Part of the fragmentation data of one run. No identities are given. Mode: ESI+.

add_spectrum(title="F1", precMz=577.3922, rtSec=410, mz=np.array([179.0703, 263.0869, 264.2650, 267.1326, 283.1191, 293.1334, 400.1679, 493.3503, 545.3257, 577.3901]), intensity=np.array([192, 156, 165, 165, 143, 156, 156, 151, 177, 999]))

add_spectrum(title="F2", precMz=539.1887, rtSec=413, mz=np.array([125.0940, 147.0492, 149.1490, 226.7779, 257.1492, 347.1051, 417.1470, 489.0412, 516.3370, 539.1882]), intensity=np.array([68, 77, 83, 77, 70, 97, 107, 68, 69, 999]))

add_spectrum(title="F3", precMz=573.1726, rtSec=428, mz=np.array([125.0984, 143.0654, 194.9335, 233.0747, 381.0885, 396.4105, 451.1400, 452.2158, 553.3245, 573.1741]), intensity=np.array([52, 52, 50, 96, 128, 55, 133, 56, 50, 999]))

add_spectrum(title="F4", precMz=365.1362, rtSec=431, mz=np.array([105.0351, 105.0534, 106.0378, 152.9676, 189.0148, 203.0652, 255.0528, 263.0673, 322.2118, 365.1349]), intensity=np.array([125, 145, 129, 175, 140, 158, 134, 136, 125, 999]))

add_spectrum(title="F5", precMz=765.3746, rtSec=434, mz=np.array([133.1044, 163.0742, 251.1629, 365.1342, 366.1358, 421.2305, 422.2383, 427.1074, 664.0316, 765.3805]), intensity=np.array([175, 175, 183, 999, 254, 441, 170, 210, 162, 157]))

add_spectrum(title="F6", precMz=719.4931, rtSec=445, mz=np.array([95.0823, 131.0714, 145.0819, 187.1205, 193.1206, 204.0782, 297.1326, 481.2486, 607.2933, 719.4938]), intensity=np.array([166, 185, 193, 166, 218, 185, 171, 171, 254, 999]))

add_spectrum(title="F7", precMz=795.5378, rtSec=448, mz=np.array([177.1096, 195.0028, 367.2056, 377.2119, 510.2433, 523.2935, 599.5229, 622.8751, 647.3965, 795.5408]), intensity=np.array([119, 129, 121, 125, 121, 119, 121, 146, 119, 999]))

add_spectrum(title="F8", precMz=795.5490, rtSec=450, mz=np.array([81.0339, 133.0838, 239.1714, 263.1674, 335.2547, 403.1796, 537.0110, 713.3580, 793.5015, 795.5396]), intensity=np.array([113, 137, 144, 116, 137, 131, 118, 113, 199, 999]))

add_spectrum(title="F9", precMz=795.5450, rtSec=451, mz=np.array([80.9481, 175.0761, 319.7440, 418.7625, 425.9853, 507.2938, 520.3563, 636.3282, 716.0900, 795.5417]), intensity=np.array([157, 134, 124, 109, 138, 109, 157, 109, 109, 999]))

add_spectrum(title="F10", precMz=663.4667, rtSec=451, mz=np.array([166.0604, 184.0714, 249.1321, 256.8913, 261.0370, 361.2736, 479.5228, 503.2188, 520.3246, 663.4633]), intensity=np.array([113, 125, 111, 121, 121, 117, 117, 132, 148, 999]))

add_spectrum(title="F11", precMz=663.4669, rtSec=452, mz=np.array([87.9746, 95.0512, 100.9722, 136.0656, 145.1009, 163.1099, 349.1988, 601.9698, 661.4718, 663.4625]), intensity=np.array([134, 143, 172, 128, 143, 164, 132, 148, 134, 999]))

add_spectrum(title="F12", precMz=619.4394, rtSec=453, mz=np.array([184.0792, 208.0644, 229.0830, 293.2219, 330.6989, 362.1205, 475.8083, 616.8976, 617.4286, 619.4390]), intensity=np.array([144, 144, 146, 171, 184, 150, 144, 212, 216, 999]))

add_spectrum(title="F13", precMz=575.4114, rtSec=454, mz=np.array([83.0886, 138.0623, 171.1140, 217.0305, 227.1315, 317.1687, 383.2556, 451.2109, 573.3964, 575.4128]), intensity=np.array([105, 125, 121, 119, 115, 134, 105, 113, 183, 999]))

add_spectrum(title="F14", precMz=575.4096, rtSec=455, mz=np.array([109.1035, 189.1651, 249.1821, 253.0788, 284.9648, 402.6925, 408.1801, 428.2320, 573.3838, 575.4124]), intensity=np.array([162, 103, 121, 123, 142, 107, 112, 103, 114, 999]))

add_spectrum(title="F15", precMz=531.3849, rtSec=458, mz=np.array([159.1156, 189.1187, 263.0964, 329.2038, 333.1941, 355.9768, 386.2654, 405.2978, 491.8852, 531.3844]), intensity=np.array([103, 122, 90, 95, 120, 85, 93, 91, 86, 999]))

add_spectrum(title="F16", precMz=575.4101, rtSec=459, mz=np.array([135.0447, 180.1037, 373.0809, 383.2356, 405.2216, 479.2089, 573.2045, 573.4758, 573.7852, 575.4119]), intensity=np.array([97, 76, 79, 82, 67, 76, 73, 65, 63, 999]))

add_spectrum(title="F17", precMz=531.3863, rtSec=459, mz=np.array([95.0849, 121.0978, 144.0896, 201.0111, 203.8989, 225.1642, 245.1422, 485.2897, 503.7222, 531.3868]), intensity=np.array([101, 83, 96, 80, 83, 79, 112, 85, 92, 999]))

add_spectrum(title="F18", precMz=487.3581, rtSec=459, mz=np.array([151.1145, 230.1249, 257.1906, 271.1369, 311.1925, 317.0444, 431.3434, 483.1245, 485.3481, 487.3620]), intensity=np.array([117, 126, 115, 139, 109, 137, 117, 120, 124, 999]))

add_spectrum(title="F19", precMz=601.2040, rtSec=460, mz=np.array([176.1480, 229.1158, 233.0769, 235.1274, 351.1698, 381.0948, 479.1628, 480.1821, 586.4489, 601.2015]), intensity=np.array([136, 138, 325, 149, 149, 321, 172, 163, 142, 999]))

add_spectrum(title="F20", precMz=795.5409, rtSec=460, mz=np.array([261.2164, 299.1775, 311.0064, 318.8625, 395.2396, 503.2088, 623.3364, 745.3944, 777.7309, 795.5442]), intensity=np.array([92, 92, 83, 109, 77, 75, 75, 76, 84, 999]))

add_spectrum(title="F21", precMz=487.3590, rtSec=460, mz=np.array([158.0265, 202.0550, 217.0008, 323.1898, 333.1791, 385.1640, 434.2295, 447.0184, 449.1770, 487.3582]), intensity=np.array([98, 116, 91, 94, 91, 91, 91, 103, 118, 999]))

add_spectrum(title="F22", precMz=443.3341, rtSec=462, mz=np.array([98.0944, 163.1095, 175.0757, 207.2046, 215.1441, 341.1873, 349.1830, 385.1758, 386.1750, 443.3323]), intensity=np.array([66, 76, 74, 77, 101, 80, 70, 88, 68, 999]))

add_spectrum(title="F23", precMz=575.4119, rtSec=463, mz=np.array([90.9526, 113.0229, 121.0649, 261.1907, 269.0688, 292.1603, 303.0235, 401.2814, 458.1573, 575.4108]), intensity=np.array([41, 35, 40, 35, 39, 45, 44, 48, 38, 999]))

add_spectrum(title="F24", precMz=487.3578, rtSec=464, mz=np.array([132.0994, 149.0081, 207.1360, 207.2104, 237.9859, 286.0058, 367.2255, 429.1866, 446.7664, 487.3605]), intensity=np.array([69, 77, 73, 62, 66, 63, 68, 66, 67, 999]))

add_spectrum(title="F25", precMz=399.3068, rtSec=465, mz=np.array([107.0863, 137.0921, 150.1362, 155.0669, 167.0298, 185.0835, 192.0852, 197.1879, 282.9447, 399.3082]), intensity=np.array([120, 91, 87, 120, 130, 110, 122, 112, 110, 999]))

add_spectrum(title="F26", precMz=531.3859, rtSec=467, mz=np.array([151.1123, 256.0731, 257.2386, 334.2582, 341.2189, 358.2422, 394.2846, 443.2238, 527.1666, 531.3875]), intensity=np.array([43, 41, 38, 38, 40, 50, 43, 37, 47, 999]))

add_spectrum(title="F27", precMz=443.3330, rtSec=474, mz=np.array([174.9917, 179.0670, 259.0312, 315.0992, 316.1001, 333.1087, 343.1581, 372.1562, 389.1685, 443.3340]), intensity=np.array([22, 105, 27, 53, 25, 29, 39, 23, 78, 999]))

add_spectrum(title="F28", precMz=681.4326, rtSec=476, mz=np.array([107.0842, 167.0992, 446.2329, 493.3255, 616.2400, 662.4440, 663.4267, 678.4856, 679.4160, 681.4371]), intensity=np.array([112, 112, 184, 140, 107, 103, 121, 103, 117, 999]))

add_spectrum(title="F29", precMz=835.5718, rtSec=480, mz=np.array([95.0473, 184.0683, 189.1489, 223.1317, 233.1384, 418.8437, 435.3203, 626.0203, 821.5109, 835.5683]), intensity=np.array([147, 212, 164, 117, 121, 130, 117, 123, 121, 999]))

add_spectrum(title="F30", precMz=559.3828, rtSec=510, mz=np.array([82.9436, 202.8559, 208.0385, 211.9822, 231.0911, 244.1124, 305.1732, 383.6797, 418.8600, 559.3799]), intensity=np.array([168, 154, 142, 218, 241, 174, 157, 238, 151, 999]))

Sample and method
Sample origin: Mus musculus
Instrument: maXis
Health: healthy
Genotype: germ free
Method: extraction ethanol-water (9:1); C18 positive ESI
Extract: ethanol-water (9:1)
Sex: female
Project: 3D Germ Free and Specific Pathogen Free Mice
